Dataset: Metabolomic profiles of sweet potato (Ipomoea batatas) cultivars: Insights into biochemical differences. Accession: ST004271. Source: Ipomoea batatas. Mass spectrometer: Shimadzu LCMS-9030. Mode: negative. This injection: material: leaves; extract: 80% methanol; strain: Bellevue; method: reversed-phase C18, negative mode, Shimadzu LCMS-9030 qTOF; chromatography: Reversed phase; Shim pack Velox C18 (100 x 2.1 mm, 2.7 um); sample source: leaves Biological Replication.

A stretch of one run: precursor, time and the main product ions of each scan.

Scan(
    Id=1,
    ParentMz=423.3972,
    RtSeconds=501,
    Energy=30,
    peaks=[(255.2330, 100)]
)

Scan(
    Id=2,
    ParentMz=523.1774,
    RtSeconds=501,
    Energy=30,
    peaks=[(523.1795, 98), (255.2353, 51), (249.9345, 51), (210.9119, 45), (196.8937, 34), (194.9151, 99), (193.9081, 82), (178.9225, 29), (178.8841, 100), (164.9970, 35), (164.9057, 60), (163.8956, 23), (110.9855, 33)]
)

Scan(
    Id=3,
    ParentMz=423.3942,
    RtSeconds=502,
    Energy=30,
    peaks=[(255.2333, 100)]
)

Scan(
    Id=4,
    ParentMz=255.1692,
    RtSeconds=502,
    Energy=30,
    peaks=[(215.4836, 100)]
)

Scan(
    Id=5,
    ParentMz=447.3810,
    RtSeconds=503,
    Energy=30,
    peaks=[(279.3359, 4), (279.2332, 100), (167.0114, 6)]
)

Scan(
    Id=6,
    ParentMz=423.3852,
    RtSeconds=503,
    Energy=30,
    peaks=[(255.2331, 100)]
)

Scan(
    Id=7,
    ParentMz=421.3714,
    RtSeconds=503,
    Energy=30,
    peaks=[(253.2176, 12), (185.0219, 100), (167.0109, 15), (152.9953, 7), (110.9851, 42)]
)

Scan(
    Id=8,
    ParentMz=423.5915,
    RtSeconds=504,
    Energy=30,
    peaks=[(255.2330, 100)]
)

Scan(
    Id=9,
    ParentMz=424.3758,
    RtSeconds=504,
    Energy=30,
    peaks=[(256.2365, 100), (255.2331, 26)]
)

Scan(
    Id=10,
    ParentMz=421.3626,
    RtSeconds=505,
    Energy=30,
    peaks=[(253.2180, 9), (185.0221, 100), (167.0111, 13), (152.9952, 10), (110.9852, 35)]
)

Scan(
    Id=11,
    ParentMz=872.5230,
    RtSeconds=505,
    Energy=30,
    peaks=[(424.2593, 17), (423.2522, 19), (302.7384, 8), (130.9437, 100), (100.9331, 52)]
)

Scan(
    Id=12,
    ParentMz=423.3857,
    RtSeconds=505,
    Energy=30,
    peaks=[(255.2331, 100)]
)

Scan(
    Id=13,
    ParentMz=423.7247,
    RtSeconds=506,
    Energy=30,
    peaks=[(256.2367, 79), (255.2332, 100)]
)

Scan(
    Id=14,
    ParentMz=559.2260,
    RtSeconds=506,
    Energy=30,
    peaks=[(423.2527, 21), (255.2330, 100)]
)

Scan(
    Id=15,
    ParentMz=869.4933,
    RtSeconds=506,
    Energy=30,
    peaks=[(869.4977, 60), (423.2529, 100), (255.2346, 76)]
)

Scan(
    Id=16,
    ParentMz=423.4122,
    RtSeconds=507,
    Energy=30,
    peaks=[(255.2331, 100)]
)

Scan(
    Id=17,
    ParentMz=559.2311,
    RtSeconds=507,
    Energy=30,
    peaks=[(423.2517, 23), (255.2327, 100)]
)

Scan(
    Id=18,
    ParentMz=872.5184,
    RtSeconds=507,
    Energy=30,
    peaks=[(752.6589, 5), (130.9434, 100), (100.9330, 50)]
)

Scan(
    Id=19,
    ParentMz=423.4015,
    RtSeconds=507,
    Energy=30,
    peaks=[(255.2331, 100)]
)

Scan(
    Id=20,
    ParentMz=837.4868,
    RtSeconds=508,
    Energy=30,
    peaks=[(837.4854, 100), (225.0065, 3)]
)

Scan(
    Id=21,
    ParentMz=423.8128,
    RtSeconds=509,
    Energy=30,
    peaks=[(256.2367, 100), (255.2327, 27)]
)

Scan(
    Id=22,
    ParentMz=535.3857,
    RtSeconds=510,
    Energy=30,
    peaks=[(489.3771, 100), (255.2322, 65)]
)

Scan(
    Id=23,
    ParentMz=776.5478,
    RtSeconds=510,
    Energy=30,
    peaks=[(776.5408, 31), (740.5717, 100)]
)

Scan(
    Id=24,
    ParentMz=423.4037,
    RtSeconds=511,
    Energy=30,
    peaks=[(255.2331, 100)]
)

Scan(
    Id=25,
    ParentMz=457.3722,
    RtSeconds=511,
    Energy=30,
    peaks=[(457.3726, 47), (385.3157, 100), (367.3064, 12), (313.2562, 6)]
)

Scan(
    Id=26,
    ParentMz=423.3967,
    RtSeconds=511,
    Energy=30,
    peaks=[(255.2332, 100)]
)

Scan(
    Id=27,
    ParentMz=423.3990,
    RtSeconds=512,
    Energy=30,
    peaks=[(255.2332, 100)]
)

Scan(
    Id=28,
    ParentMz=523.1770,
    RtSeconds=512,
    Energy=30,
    peaks=[(523.1805, 55), (194.9150, 31), (193.9075, 100), (178.8857, 60), (164.9045, 70)]
)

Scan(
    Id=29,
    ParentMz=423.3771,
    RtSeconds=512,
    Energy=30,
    peaks=[(255.2330, 100)]
)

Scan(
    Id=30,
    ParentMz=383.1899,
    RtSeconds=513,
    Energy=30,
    peaks=[(116.9282, 100)]
)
